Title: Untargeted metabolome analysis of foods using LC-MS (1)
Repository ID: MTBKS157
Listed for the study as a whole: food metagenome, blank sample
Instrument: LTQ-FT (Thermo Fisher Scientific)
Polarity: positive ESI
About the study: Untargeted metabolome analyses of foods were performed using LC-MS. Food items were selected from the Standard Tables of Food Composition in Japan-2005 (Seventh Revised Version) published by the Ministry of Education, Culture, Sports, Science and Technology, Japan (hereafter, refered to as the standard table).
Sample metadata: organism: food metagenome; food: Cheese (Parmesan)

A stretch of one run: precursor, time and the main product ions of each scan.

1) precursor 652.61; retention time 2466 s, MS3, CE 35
m/z 530.642 <1.00> 244.211 <0.28> 643.780 <0.09> 609.475 <0.09> 531.555 <0.06> 579.812 <0.06> 565.337 <0.05> 629.624 <0.05> 365.370 <0.04>.

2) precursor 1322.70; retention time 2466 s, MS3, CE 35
m/z 1304.729 <1.00> 1305.710 <0.86> 1078.725 <0.79> 1294.750 <0.75> 915.560 <0.41> 1223.414 <0.31> 1159.893 <0.30> 1277.659 <0.25> 1061.608 <0.25> 746.398 <0.23> 502.387 <0.18> 1023.574 <0.18> 1158.848 <0.18> 1207.753 <0.17> 1060.801 <0.16> 1025.756 <0.13> 1096.871 <0.11> 816.558 <0.11> 897.684 <0.11> 1191.971 <0.11> 770.781 <0.11> 981.633 <0.11>.

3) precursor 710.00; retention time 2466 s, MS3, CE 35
m/z 677.086 <1.00> 672.743 <0.89> 696.981 <0.54> 701.053 <0.46> 654.651 <0.37> 698.536 <0.30> 669.200 <0.27> 681.312 <0.26> 574.910 <0.21> 684.755 <0.19> 649.476 <0.17> 456.442 <0.16> 469.840 <0.15> 660.692 <0.14> 613.610 <0.13> 643.277 <0.13> 402.508 <0.13> 694.988 <0.12> 484.092 <0.12> 535.744 <0.12> 470.509 <0.11> 438.498 <0.10>.

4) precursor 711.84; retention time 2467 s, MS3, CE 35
m/z 701.791 <1.00> 677.106 <0.24> 412.045 <0.13> 684.767 <0.11> 677.859 <0.06> 685.387 <0.06> 688.829 <0.05> 578.655 <0.05> 680.512 <0.05> 687.461 <0.04>.

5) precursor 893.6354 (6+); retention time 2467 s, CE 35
m/z 877.865 <1.00> 922.629 <0.25> 874.920 <0.23> 1003.152 <0.15> 751.462 <0.11> 903.016 <0.09> 1923.012 <0.09> 1086.970 <0.09> 854.645 <0.08> 1025.472 <0.07> 1963.574 <0.07> 833.207 <0.07> 1019.108 <0.06> 1985.871 <0.06> 1006.089 <0.06> 1997.059 <0.05> 1956.133 <0.05> 1110.572 <0.05> 828.690 <0.05> 1015.752 <0.04> 872.212 <0.04> 1073.173 <0.04>.

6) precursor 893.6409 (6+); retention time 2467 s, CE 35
m/z 877.861 <1.00> 922.674 <0.34> 874.883 <0.24> 1973.986 <0.22> 1996.402 <0.17> 1003.344 <0.17> 903.002 <0.13> 1976.669 <0.09> 854.775 <0.09> 833.207 <0.09> 751.498 <0.07> 978.370 <0.07> 1110.424 <0.07> 860.300 <0.07> 872.245 <0.06> 877.131 <0.06> 808.407 <0.05> 1086.685 <0.05> 1973.280 <0.05> 627.104 <0.05> 1019.153 <0.05> 1005.891 <0.05>.

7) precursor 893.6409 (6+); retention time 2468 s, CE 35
m/z 877.921 <1.00> 874.866 <0.26> 922.541 <0.18> 903.040 <0.18> 1003.118 <0.17> 1989.388 <0.16> 1962.636 <0.16> 751.440 <0.10> 1980.897 <0.09> 1006.101 <0.08> 1974.944 <0.08> 833.252 <0.08> 1025.593 <0.07> 1110.528 <0.07> 999.674 <0.06> 923.301 <0.06> 1022.646 <0.06> 1087.279 <0.05> 978.651 <0.05> 998.463 <0.05> 1997.331 <0.05> 1086.585 <0.04>.

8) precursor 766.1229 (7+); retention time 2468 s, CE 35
m/z 752.685 <1.00> 1989.721 <0.23> 1969.930 <0.19> 1992.718 <0.16> 1979.647 <0.13> 750.009 <0.13> 902.995 <0.13> 1942.178 <0.09> 1984.913 <0.08> 1977.849 <0.08> 1883.848 <0.08> 783.071 <0.06> 736.363 <0.06> 751.433 <0.06> 833.244 <0.05> 849.983 <0.04> 883.107 <0.04>.

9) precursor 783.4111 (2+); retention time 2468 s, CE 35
m/z 652.433 <1.00> 1322.712 <0.63> 1059.593 <0.34> 1060.668 <0.14> 643.693 <0.11> 244.135 <0.09> 1303.644 <0.07> 1323.842 <0.07> 530.435 <0.05> 710.454 <0.05>.

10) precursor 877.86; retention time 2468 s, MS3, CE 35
m/z 751.618 <1.00> 860.451 <0.89> 645.380 <0.86> 828.976 <0.86> 856.286 <0.84> 853.021 <0.83> 833.077 <0.60> 638.954 <0.42> 841.512 <0.39> 838.371 <0.38> 626.930 <0.38> 814.967 <0.37> 855.070 <0.37> 826.003 <0.35> 723.885 <0.32> 848.660 <0.29> 857.569 <0.28> 854.356 <0.27> 815.996 <0.27> 676.662 <0.26> 753.772 <0.23> 639.829 <0.23>.

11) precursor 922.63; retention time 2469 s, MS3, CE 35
m/z 902.954 <1.00> 860.101 <0.43> 903.767 <0.35> 815.334 <0.27> 627.175 <0.21> 854.401 <0.14> 899.363 <0.13> 675.868 <0.10> 876.312 <0.10> 836.063 <0.10> 509.510 <0.08> 872.195 <0.07> 672.774 <0.07> 900.188 <0.06> 904.596 <0.05> 773.120 <0.05> 827.395 <0.05> 883.906 <0.04>.

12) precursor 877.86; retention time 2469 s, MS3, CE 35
m/z 853.154 <1.00> 751.345 <0.90> 644.988 <0.70> 626.870 <0.68> 752.678 <0.62> 822.568 <0.60> 808.284 <0.52> 639.229 <0.49> 828.640 <0.49> 854.624 <0.44> 627.647 <0.44> 857.390 <0.41> 845.485 <0.40> 833.049 <0.38> 602.175 <0.32> 864.841 <0.31> 864.042 <0.30> 753.488 <0.29> 804.094 <0.26> 646.207 <0.26> 552.395 <0.26> 786.231 <0.24>.

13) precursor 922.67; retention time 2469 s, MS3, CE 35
m/z 903.066 <1.00> 815.489 <0.19> 892.933 <0.18> 860.155 <0.17> 899.120 <0.15> 899.780 <0.13> 860.943 <0.11> 827.502 <0.11> 875.288 <0.10> 896.513 <0.09> 873.040 <0.09> 885.817 <0.08> 907.650 <0.07> 704.956 <0.06> 626.998 <0.05> 887.210 <0.04>.

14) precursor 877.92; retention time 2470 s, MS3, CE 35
m/z 853.070 <1.00> 626.967 <0.66> 833.103 <0.50> 751.534 <0.49> 856.006 <0.43> 802.860 <0.42> 860.158 <0.36> 644.825 <0.34> 783.281 <0.34> 850.519 <0.34> 847.879 <0.29> 752.553 <0.25> 627.814 <0.22> 618.284 <0.21> 861.232 <0.20> 361.054 <0.18> 808.619 <0.17> 816.295 <0.17> 645.514 <0.17> 816.993 <0.17> 463.779 <0.16> 803.600 <0.16>.

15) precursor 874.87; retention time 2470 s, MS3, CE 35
m/z 618.524 <1.00> 858.929 <0.69> 828.896 <0.63> 825.894 <0.40> 811.722 <0.25> 751.663 <0.23> 859.635 <0.17> 723.946 <0.14> 681.458 <0.13> 634.014 <0.12> 851.345 <0.11> 251.433 <0.08> 417.877 <0.07> 831.475 <0.06> 813.328 <0.06> 755.655 <0.05>.

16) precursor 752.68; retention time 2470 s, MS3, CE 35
m/z 731.143 <1.00> 736.351 <0.87> 626.941 <0.52> 618.274 <0.49> 676.539 <0.40> 627.688 <0.36> 644.758 <0.35> 733.216 <0.32> 734.069 <0.29> 726.876 <0.27> 667.188 <0.27> 663.991 <0.23> 741.575 <0.19> 521.868 <0.19> 251.137 <0.18> 638.826 <0.18> 613.570 <0.17> 376.411 <0.17> 717.512 <0.16> 705.592 <0.16> 426.036 <0.16> 730.174 <0.15>.

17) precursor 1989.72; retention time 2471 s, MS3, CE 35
m/z 1970.619 <1.00> 1982.791 <0.86> 1971.238 <0.54> 1888.997 <0.47> 1948.685 <0.39> 1853.420 <0.33> 1961.604 <0.32> 1976.364 <0.32> 1980.687 <0.25> 1848.690 <0.23> 1986.272 <0.21> 1985.525 <0.21> 1944.480 <0.21> 1911.875 <0.21> 1979.917 <0.19> 1906.272 <0.19> 1902.464 <0.18> 1929.798 <0.17> 1928.040 <0.17> 1972.944 <0.14> 1958.275 <0.13> 1946.857 <0.13>.

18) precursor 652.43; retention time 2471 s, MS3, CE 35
m/z 530.403 <1.00> 244.204 <0.25> 565.336 <0.11> 521.858 <0.10> 502.448 <0.10> 570.629 <0.08> 531.055 <0.07> 399.398 <0.06> 357.377 <0.05> 245.168 <0.05>.

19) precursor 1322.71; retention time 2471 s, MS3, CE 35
m/z 1305.785 <1.00> 1294.681 <0.43> 1277.973 <0.38> 1078.634 <0.34> 1304.581 <0.27> 1159.518 <0.24> 915.438 <0.20> 1061.993 <0.17> 601.365 <0.16> 947.495 <0.15> 1008.447 <0.15> 958.637 <0.12> 500.387 <0.12> 714.476 <0.11> 1060.508 <0.10> 1223.751 <0.09> 667.678 <0.08> 1044.259 <0.07> 1260.695 <0.07> 704.476 <0.07> 877.915 <0.07> 762.115 <0.06>.

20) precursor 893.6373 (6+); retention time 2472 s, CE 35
m/z 877.884 <1.00> 922.583 <0.30> 875.022 <0.19> 1003.142 <0.16> 1964.339 <0.13> 833.262 <0.09> 903.049 <0.09> 751.501 <0.08> 1110.596 <0.08> 1025.281 <0.07> 1992.376 <0.06> 978.355 <0.06> 1970.829 <0.05> 854.971 <0.05> 1086.557 <0.05> 1952.892 <0.05> 1006.018 <0.04> 1953.814 <0.04> 871.719 <0.04>.

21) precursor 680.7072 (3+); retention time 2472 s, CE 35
m/z 818.783 <1.00> 882.845 <0.70> 790.296 <0.39> 582.992 <0.30> 873.986 <0.28> 874.771 <0.27> 589.117 <0.23> 635.680 <0.21> 1979.345 <0.13> 883.667 <0.13> 1871.947 <0.09> 1964.007 <0.09> 643.410 <0.08> 579.064 <0.08> 1992.214 <0.07> 819.703 <0.07> 1941.171 <0.06> 1971.492 <0.06> 277.149 <0.06> 1982.963 <0.05> 1964.758 <0.05> 964.376 <0.05>.

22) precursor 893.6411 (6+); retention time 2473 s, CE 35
m/z 877.806 <1.00> 922.713 <0.36> 874.882 <0.19> 1003.117 <0.14> 903.032 <0.12> 1993.348 <0.12> 751.485 <0.12> 1996.000 <0.10> 1988.970 <0.09> 1912.664 <0.09> 872.013 <0.09> 1110.312 <0.08> 1955.911 <0.06> 1086.825 <0.06> 833.212 <0.06> 1953.937 <0.06> 1015.792 <0.05> 1111.235 <0.05> 1026.802 <0.05> 1927.524 <0.05> 1104.629 <0.05> 1983.401 <0.04>.

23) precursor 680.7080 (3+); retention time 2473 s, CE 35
m/z 818.747 <1.00> 882.840 <0.86> 874.218 <0.59> 790.244 <0.41> 583.065 <0.27> 588.838 <0.26> 635.585 <0.22> 1981.334 <0.20> 1952.642 <0.10> 1969.744 <0.07> 819.775 <0.06> 579.015 <0.05> 277.190 <0.05> 643.280 <0.05> 1955.180 <0.05> 1947.974 <0.05> 1985.970 <0.05> 1990.686 <0.05> 1977.552 <0.05> 462.266 <0.04> 249.270 <0.04>.

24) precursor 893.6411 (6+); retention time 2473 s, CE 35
m/z 877.918 <1.00> 1997.156 <0.60> 922.778 <0.22> 1998.969 <0.18> 1003.159 <0.17> 874.840 <0.14> 902.907 <0.10> 1943.489 <0.09> 751.483 <0.08> 1988.632 <0.08> 1990.048 <0.06> 1025.448 <0.06> 1998.250 <0.06> 1939.416 <0.06> 1110.403 <0.06> 1005.651 <0.05> 833.133 <0.05> 1086.626 <0.05> 869.426 <0.05> 998.186 <0.05> 872.036 <0.05> 999.400 <0.05>.

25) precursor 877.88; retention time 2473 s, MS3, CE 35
m/z 853.285 <1.00> 832.881 <0.75> 797.530 <0.70> 751.573 <0.69> 627.263 <0.60> 860.365 <0.48> 733.586 <0.46> 815.550 <0.46> 854.605 <0.45> 645.298 <0.40> 848.346 <0.36> 802.663 <0.35> 595.216 <0.29> 849.945 <0.28> 676.409 <0.27> 834.256 <0.26> 752.756 <0.25> 618.232 <0.23> 809.167 <0.22> 741.474 <0.21> 712.323 <0.20> 844.995 <0.19>.

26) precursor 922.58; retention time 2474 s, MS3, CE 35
m/z 902.854 <1.00> 860.154 <0.54> 903.741 <0.54> 899.382 <0.40> 892.434 <0.29> 869.737 <0.27> 901.268 <0.15> 818.477 <0.15> 552.591 <0.13> 815.598 <0.12> 677.386 <0.10> 322.398 <0.10> 504.197 <0.09> 679.928 <0.09> 896.775 <0.08> 860.921 <0.06> 477.972 <0.06> 618.791 <0.05> 896.050 <0.05>.

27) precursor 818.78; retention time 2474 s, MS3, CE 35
m/z 810.154 <1.00> 685.162 <0.42> 644.582 <0.39> 752.635 <0.36> 801.078 <0.36> 577.416 <0.24> 801.832 <0.22> 743.792 <0.19> 635.736 <0.17> 645.549 <0.15> 788.217 <0.14> 761.063 <0.13> 594.274 <0.10> 367.187 <0.10> 753.609 <0.10> 579.016 <0.10> 730.089 <0.08> 793.181 <0.07> 289.333 <0.07> 811.107 <0.07> 549.179 <0.07> 480.321 <0.06>.

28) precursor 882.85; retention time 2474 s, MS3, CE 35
m/z 865.839 <1.00> 873.952 <0.94> 865.057 <0.32> 808.273 <0.26> 644.517 <0.23> 478.373 <0.10> 874.795 <0.07> 817.056 <0.07> 685.422 <0.05> 790.103 <0.05>.

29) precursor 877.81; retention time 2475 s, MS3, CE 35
m/z 853.023 <1.00> 854.322 <0.66> 850.025 <0.63> 832.948 <0.57> 751.538 <0.56> 856.021 <0.43> 760.173 <0.37> 828.731 <0.28> 645.779 <0.23> 627.053 <0.23> 803.143 <0.22> 777.448 <0.21> 615.029 <0.20> 752.553 <0.20> 808.319 <0.19> 820.478 <0.19> 761.969 <0.19> 847.155 <0.18> 644.799 <0.17> 786.577 <0.17> 561.380 <0.16> 521.567 <0.16>.

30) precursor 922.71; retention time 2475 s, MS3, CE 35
m/z 902.865 <1.00> 903.593 <0.63> 873.546 <0.54> 899.392 <0.36> 790.140 <0.22> 645.508 <0.20> 782.217 <0.16> 815.497 <0.14> 826.953 <0.13> 875.081 <0.13> 786.727 <0.12> 618.204 <0.12> 841.195 <0.10> 848.491 <0.07> 532.543 <0.06> 849.513 <0.06> 784.635 <0.05> 881.718 <0.05> 519.620 <0.05> 620.983 <0.04>.

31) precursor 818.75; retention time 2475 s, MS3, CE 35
m/z 809.965 <1.00> 644.543 <0.56> 752.614 <0.40> 801.354 <0.36> 684.958 <0.33> 635.570 <0.23> 802.127 <0.22> 743.546 <0.17> 627.619 <0.17> 464.064 <0.17> 626.709 <0.15> 685.618 <0.13> 761.962 <0.13> 676.614 <0.13> 577.286 <0.11> 367.282 <0.11> 645.676 <0.11> 480.344 <0.10> 452.337 <0.09> 365.366 <0.08> 673.670 <0.08> 792.809 <0.08>.

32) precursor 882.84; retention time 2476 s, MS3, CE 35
m/z 874.007 <1.00> 865.468 <0.83> 866.082 <0.45> 644.478 <0.40> 807.997 <0.33> 478.298 <0.17> 450.302 <0.11> 626.463 <0.09> 645.569 <0.07> 527.270 <0.05> 809.442 <0.04> 705.370 <0.04>.

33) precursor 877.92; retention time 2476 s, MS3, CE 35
m/z 751.432 <1.00> 838.878 <0.67> 853.109 <0.63> 850.091 <0.56> 799.650 <0.54> 627.553 <0.52> 833.752 <0.52> 822.896 <0.35> 833.139 <0.30> 860.083 <0.26> 791.125 <0.26> 852.017 <0.24> 828.421 <0.22> 752.359 <0.21> 832.435 <0.20> 803.148 <0.20> 854.633 <0.20> 386.622 <0.19> 841.973 <0.18> 753.921 <0.17> 644.963 <0.17> 676.887 <0.15>.

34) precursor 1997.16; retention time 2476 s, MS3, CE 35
m/z 1994.165 <1.00> 1900.366 <0.61> 1918.084 <0.53> 1988.445 <0.49> 1972.196 <0.45> 1845.199 <0.41> 1993.210 <0.37> 1860.352 <0.34> 1928.915 <0.32> 1936.583 <0.30> 1984.628 <0.29> 1932.713 <0.29> 1980.335 <0.27> 1939.967 <0.27> 1986.631 <0.27> 1979.157 <0.23> 1955.143 <0.23> 1922.201 <0.23> 1946.807 <0.21> 1983.823 <0.20> 1966.038 <0.17> 1990.567 <0.17>.

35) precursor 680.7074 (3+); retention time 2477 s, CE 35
m/z 882.826 <1.00> 874.312 <0.85> 1994.609 <0.85> 819.180 <0.83> 818.512 <0.64> 1993.033 <0.59> 790.274 <0.57> 583.102 <0.44> 589.041 <0.36> 1985.535 <0.31> 635.675 <0.27> 1965.021 <0.24> 1931.805 <0.20> 1981.919 <0.15> 883.687 <0.14> 1977.837 <0.13> 1967.848 <0.12> 1984.342 <0.10> 964.452 <0.10> 875.165 <0.09> 1945.085 <0.08> 1981.201 <0.08>.

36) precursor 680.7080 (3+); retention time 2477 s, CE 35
m/z 818.735 <1.00> 882.803 <0.97> 790.187 <0.50> 874.023 <0.41> 582.915 <0.28> 635.604 <0.24> 588.898 <0.23> 874.674 <0.21> 1979.370 <0.14> 1983.594 <0.11> 1995.622 <0.10> 1973.164 <0.09> 1939.377 <0.09> 1942.110 <0.09> 643.337 <0.08> 1963.248 <0.06> 1991.398 <0.06> 1924.318 <0.05> 1998.172 <0.05> 405.258 <0.05> 277.102 <0.05> 1943.619 <0.05>.

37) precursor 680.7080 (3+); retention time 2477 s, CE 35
m/z 818.809 <1.00> 882.846 <0.81> 874.818 <0.45> 790.314 <0.37> 583.070 <0.35> 1984.108 <0.32> 819.663 <0.28> 873.939 <0.25> 635.732 <0.21> 883.698 <0.21> 588.996 <0.18> 1999.166 <0.13> 1970.739 <0.12> 1874.799 <0.12> 791.119 <0.11> 1993.905 <0.10> 1992.731 <0.10> 1979.425 <0.10> 643.424 <0.09> 579.139 <0.09> 1947.296 <0.08> 884.491 <0.07>.

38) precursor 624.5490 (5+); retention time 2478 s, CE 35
m/z 757.571 <1.00> 1994.826 <0.38> 588.751 <0.37> 1992.081 <0.37> 1973.411 <0.36> 568.544 <0.31> 790.563 <0.19> 1967.538 <0.13> 697.091 <0.12> 1981.958 <0.11> 713.836 <0.10> 751.453 <0.09> 725.261 <0.09> 1988.397 <0.08> 1935.140 <0.08> 376.426 <0.08> 1957.747 <0.07> 981.601 <0.07> 425.818 <0.07> 980.781 <0.07> 1895.875 <0.06> 730.080 <0.06>.

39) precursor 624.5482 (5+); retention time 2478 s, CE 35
m/z 757.449 <1.00> 588.820 <0.69> 758.109 <0.66> 568.478 <0.46> 1978.150 <0.38> 1989.255 <0.38> 1986.837 <0.31> 790.585 <0.26> 697.130 <0.23> 1949.770 <0.22> 1913.653 <0.21> 713.923 <0.19> 980.969 <0.18> 1978.996 <0.15> 1999.625 <0.15> 828.718 <0.14> 697.950 <0.14> 1998.139 <0.11> 1939.880 <0.11> 411.994 <0.11> 1986.161 <0.10> 729.936 <0.10>.

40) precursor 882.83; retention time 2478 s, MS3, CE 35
m/z 865.484 <1.00> 873.980 <0.55> 644.514 <0.26> 866.209 <0.22> 808.362 <0.21> 478.220 <0.18> 874.693 <0.13> 591.240 <0.11> 379.028 <0.06> 705.322 <0.04> 626.105 <0.04> 380.409 <0.04>.

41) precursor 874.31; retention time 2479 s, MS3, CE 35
m/z 627.425 <1.00> 856.903 <0.98> 379.143 <0.88> 478.241 <0.84> 865.936 <0.70> 865.073 <0.67> 351.317 <0.62> 644.707 <0.60> 685.219 <0.49> 808.026 <0.36> 590.595 <0.30> 759.747 <0.29> 266.192 <0.26> 645.481 <0.23> 450.122 <0.22> 808.803 <0.19> 626.173 <0.18> 591.352 <0.18> 798.513 <0.17> 725.293 <0.15> 479.381 <0.15> 866.662 <0.14>.

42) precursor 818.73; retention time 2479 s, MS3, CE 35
m/z 644.562 <1.00> 809.893 <0.97> 801.468 <0.47> 810.662 <0.45> 684.889 <0.41> 627.473 <0.38> 752.619 <0.30> 741.491 <0.22> 761.619 <0.21> 480.333 <0.19> 753.303 <0.17> 549.421 <0.17> 676.497 <0.16> 685.547 <0.14> 759.667 <0.14> 464.373 <0.14> 635.438 <0.13> 744.080 <0.13> 452.437 <0.12> 576.368 <0.12> 435.258 <0.11> 532.513 <0.11>.

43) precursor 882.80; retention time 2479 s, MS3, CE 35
m/z 865.764 <1.00> 874.016 <0.93> 644.433 <0.36> 864.835 <0.35> 807.890 <0.18> 705.529 <0.09> 685.066 <0.07> 645.761 <0.07> 817.416 <0.07> 478.258 <0.06> 874.830 <0.06> 866.510 <0.05> 626.103 <0.05> 598.184 <0.05> 379.303 <0.04>.

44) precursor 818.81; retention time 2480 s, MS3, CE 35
m/z 809.995 <1.00> 644.466 <0.63> 801.394 <0.57> 810.606 <0.38> 752.830 <0.37> 645.487 <0.26> 744.068 <0.26> 685.326 <0.22> 753.541 <0.20> 761.607 <0.20> 464.270 <0.14> 595.386 <0.12> 532.385 <0.12> 577.510 <0.11> 549.444 <0.10> 676.536 <0.10> 480.299 <0.10> 433.387 <0.09> 627.673 <0.09> 521.960 <0.09> 667.886 <0.09> 802.090 <0.09>.

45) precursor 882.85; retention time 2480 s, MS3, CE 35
m/z 865.738 <1.00> 874.179 <0.45> 644.405 <0.18> 808.106 <0.13> 478.440 <0.07> 705.575 <0.05> 417.456 <0.05> 636.055 <0.05> 591.284 <0.04> 873.563 <0.04> 866.649 <0.04>.

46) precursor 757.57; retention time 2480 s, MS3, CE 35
m/z 697.193 <1.00> 691.060 <0.11> 746.153 <0.11> 698.071 <0.10> 624.818 <0.08> 590.973 <0.08> 310.418 <0.07> 613.945 <0.06> 605.231 <0.06> 742.392 <0.05> 687.261 <0.05>.

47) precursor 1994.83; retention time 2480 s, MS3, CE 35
m/z 1975.208 <1.00> 1957.624 <0.96> 1943.416 <0.77> 1965.666 <0.68> 1992.219 <0.58> 1970.046 <0.53> 1970.673 <0.42> 1901.051 <0.40> 1893.708 <0.38> 1979.059 <0.34> 1871.837 <0.33> 1984.297 <0.29> 1929.901 <0.27> 1968.308 <0.26> 1875.241 <0.25> 1889.529 <0.23> 1963.153 <0.21> 1917.043 <0.21> 1981.996 <0.19> 1931.944 <0.18> 1948.163 <0.18> 1976.692 <0.17>.

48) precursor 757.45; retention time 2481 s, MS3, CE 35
m/z 696.899 <1.00> 697.626 <0.76> 745.539 <0.29> 691.650 <0.19> 411.073 <0.09> 526.327 <0.09> 709.235 <0.09> 725.840 <0.09> 669.012 <0.09> 703.202 <0.09> 728.373 <0.08> 670.645 <0.08> 642.191 <0.08> 310.173 <0.08> 681.310 <0.08> 660.817 <0.07> 625.547 <0.07> 523.405 <0.07> 716.924 <0.07> 707.786 <0.07> 639.644 <0.07> 605.181 <0.06>.

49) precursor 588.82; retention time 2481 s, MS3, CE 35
m/z 523.205 <1.00> 425.918 <0.81> 527.644 <0.30> 385.772 <0.27> 548.813 <0.25> 359.779 <0.17> 245.741 <0.16> 416.868 <0.15> 253.924 <0.15> 389.986 <0.14> 379.410 <0.13> 403.502 <0.13> 540.991 <0.11> 501.259 <0.11> 345.961 <0.10> 558.293 <0.09> 552.041 <0.09> 309.688 <0.08> 484.067 <0.08> 566.457 <0.07> 512.771 <0.07> 508.397 <0.07>.

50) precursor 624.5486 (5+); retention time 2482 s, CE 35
m/z 757.584 <1.00> 588.802 <0.43> 568.488 <0.26> 697.099 <0.19> 980.951 <0.13> 1921.215 <0.13> 790.929 <0.12> 697.942 <0.11> 713.913 <0.11> 790.284 <0.11> 751.624 <0.11> 1985.948 <0.10> 746.535 <0.08> 523.056 <0.07> 425.866 <0.07> 725.160 <0.07> 829.082 <0.07> 411.928 <0.07> 585.125 <0.06> 1998.626 <0.06> 895.041 <0.05> 361.297 <0.05>.

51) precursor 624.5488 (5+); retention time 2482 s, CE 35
m/z 757.897 <1.00> 588.779 <0.61> 757.267 <0.53> 568.638 <0.43> 790.618 <0.36> 697.432 <0.35> 1995.372 <0.27> 751.711 <0.26> 1876.564 <0.25> 1956.315 <0.18> 713.791 <0.13> 1991.495 <0.13> 980.850 <0.13> 1924.169 <0.13> 1900.232 <0.11> 828.869 <0.11> 895.162 <0.11> 1919.586 <0.10> 309.903 <0.09> 725.060 <0.09> 687.135 <0.09> 412.073 <0.08>.

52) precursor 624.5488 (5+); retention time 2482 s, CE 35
m/z 757.560 <1.00> 588.722 <0.26> 790.495 <0.22> 568.487 <0.21> 1900.827 <0.19> 1945.324 <0.14> 697.913 <0.13> 1993.031 <0.13> 697.146 <0.13> 1949.672 <0.11> 751.419 <0.11> 1932.289 <0.11> 981.489 <0.10> 714.059 <0.09> 1943.618 <0.08> 1968.822 <0.08> 746.624 <0.07> 980.611 <0.07> 361.379 <0.06> 1990.160 <0.06> 1976.602 <0.06> 894.800 <0.06>.

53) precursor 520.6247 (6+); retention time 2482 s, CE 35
m/z 606.402 <1.00> 1991.448 <0.63> 596.963 <0.53> 595.978 <0.39> 551.898 <0.31> 1969.700 <0.20> 644.018 <0.15> 827.291 <0.14> 587.128 <0.14> 1968.559 <0.13> 652.680 <0.13> 531.689 <0.13> 467.787 <0.13> 435.504 <0.11> 1963.331 <0.11> 1899.680 <0.11> 1958.996 <0.11> 1984.377 <0.10> 909.254 <0.09> 592.374 <0.08> 600.371 <0.08> 568.496 <0.08>.

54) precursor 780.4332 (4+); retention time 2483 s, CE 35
m/z 937.692 <1.00> 751.506 <0.94> 957.428 <0.93> 735.653 <0.82> 951.328 <0.63> 1030.386 <0.63> 790.719 <0.49> 1981.885 <0.49> 1961.280 <0.36> 1963.528 <0.33> 1989.582 <0.33> 730.035 <0.33> 752.447 <0.28> 1988.255 <0.28> 1979.645 <0.28> 1955.601 <0.21> 1956.329 <0.17> 1280.438 <0.16> 896.829 <0.15> 1935.920 <0.15> 1927.646 <0.15> 740.038 <0.13>.

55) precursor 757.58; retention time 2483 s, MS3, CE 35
m/z 697.517 <1.00> 691.038 <0.91> 696.876 <0.71> 708.696 <0.39> 746.116 <0.39> 703.310 <0.37> 660.085 <0.35> 526.572 <0.33> 359.654 <0.27> 725.176 <0.19> 376.890 <0.18> 726.548 <0.16> 691.942 <0.15> 740.093 <0.15> 669.311 <0.12> 652.858 <0.12> 571.621 <0.11> 548.039 <0.10> 248.554 <0.10> 591.025 <0.09> 707.705 <0.09> 310.309 <0.09>.

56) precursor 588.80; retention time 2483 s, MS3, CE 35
m/z 425.981 <1.00> 379.398 <0.96> 548.797 <0.81> 523.263 <0.64> 432.024 <0.53> 318.762 <0.48> 412.451 <0.48> 441.454 <0.38> 574.124 <0.35> 403.574 <0.32> 277.227 <0.29> 362.396 <0.26> 526.415 <0.23> 537.956 <0.21> 174.482 <0.19> 472.501 <0.17> 344.536 <0.14> 507.547 <0.14> 350.601 <0.13> 511.822 <0.13> 251.011 <0.12> 325.733 <0.12>.

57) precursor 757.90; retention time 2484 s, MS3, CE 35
m/z 697.320 <1.00> 745.466 <0.26> 691.225 <0.25> 703.170 <0.20> 746.186 <0.17> 654.543 <0.10> 707.624 <0.07> 526.476 <0.07> 310.404 <0.06> 669.079 <0.06> 703.856 <0.05> 725.270 <0.05> 523.234 <0.05> 639.765 <0.05> 605.930 <0.05> 709.462 <0.04> 660.201 <0.04>.

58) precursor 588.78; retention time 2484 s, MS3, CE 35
m/z 523.569 <1.00> 412.521 <0.47> 575.184 <0.40> 376.719 <0.38> 505.534 <0.33> 470.563 <0.31> 573.964 <0.29> 569.025 <0.18> 340.536 <0.18> 425.977 <0.14> 553.807 <0.11> 251.480 <0.10> 337.866 <0.10> 326.114 <0.09> 352.569 <0.08> 520.027 <0.08> 404.378 <0.08> 469.585 <0.08> 525.352 <0.07> 472.012 <0.04>.

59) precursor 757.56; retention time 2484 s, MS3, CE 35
m/z 697.080 <1.00> 703.338 <0.22> 691.092 <0.16> 745.772 <0.15> 669.032 <0.15> 691.907 <0.07> 526.511 <0.07> 648.231 <0.06> 613.835 <0.06> 605.641 <0.06> 523.517 <0.06> 439.569 <0.06> 653.537 <0.06> 639.614 <0.05> 646.190 <0.05> 551.915 <0.05> 469.868 <0.05> 423.844 <0.04> 604.973 <0.04> 660.004 <0.04> 504.501 <0.04> 725.483 <0.04>.

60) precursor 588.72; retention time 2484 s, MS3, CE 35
m/z 523.002 <1.00> 431.882 <0.72> 257.424 <0.37> 498.082 <0.31> 332.620 <0.26> 412.064 <0.26> 564.858 <0.26> 426.454 <0.24> 511.292 <0.24> 474.797 <0.23> 440.860 <0.17> 460.992 <0.14> 425.680 <0.13> 524.340 <0.11> 398.411 <0.10> 386.466 <0.09> 186.963 <0.07> 360.767 <0.07> 223.238 <0.07> 536.186 <0.06> 309.765 <0.05> 436.570 <0.05>.

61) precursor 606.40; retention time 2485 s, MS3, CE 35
m/z 573.404 <1.00> 597.324 <0.81> 596.712 <0.25> 563.256 <0.22> 483.976 <0.18> 594.443 <0.17> 568.884 <0.15> 507.205 <0.13> 568.236 <0.11> 585.841 <0.10> 408.368 <0.10> 572.298 <0.10> 545.820 <0.09> 564.961 <0.09> 350.981 <0.09> 592.264 <0.08> 557.206 <0.07> 551.792 <0.07> 583.945 <0.07> 469.879 <0.07> 496.912 <0.07> 493.070 <0.06>.

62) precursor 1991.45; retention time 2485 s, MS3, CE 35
m/z 1969.772 <1.00> 1913.215 <0.89> 1914.323 <0.86> 1973.102 <0.84> 1987.219 <0.83> 1966.203 <0.67> 1952.090 <0.66> 1968.053 <0.56> 1991.439 <0.54> 1944.904 <0.51> 1989.943 <0.50> 1967.207 <0.42> 1920.654 <0.37> 1872.934 <0.36> 1968.793 <0.34> 1983.706 <0.34> 1937.214 <0.25> 1985.911 <0.24> 1970.761 <0.22> 1933.519 <0.21> 1902.530 <0.18> 1977.034 <0.16>.

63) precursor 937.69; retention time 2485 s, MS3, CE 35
m/z 807.165 <1.00> 753.582 <1.00> 811.246 <0.96> 825.193 <0.87> 891.952 <0.60> 888.554 <0.42> 455.431 <0.37> 483.429 <0.37> 799.853 <0.35> 624.638 <0.28> 393.044 <0.26> 857.527 <0.25> 909.543 <0.25> 361.192 <0.24> 618.503 <0.22> 832.428 <0.22> 616.533 <0.20> 881.639 <0.16> 751.298 <0.13> 333.411 <0.12> 398.673 <0.11> 636.515 <0.08>.
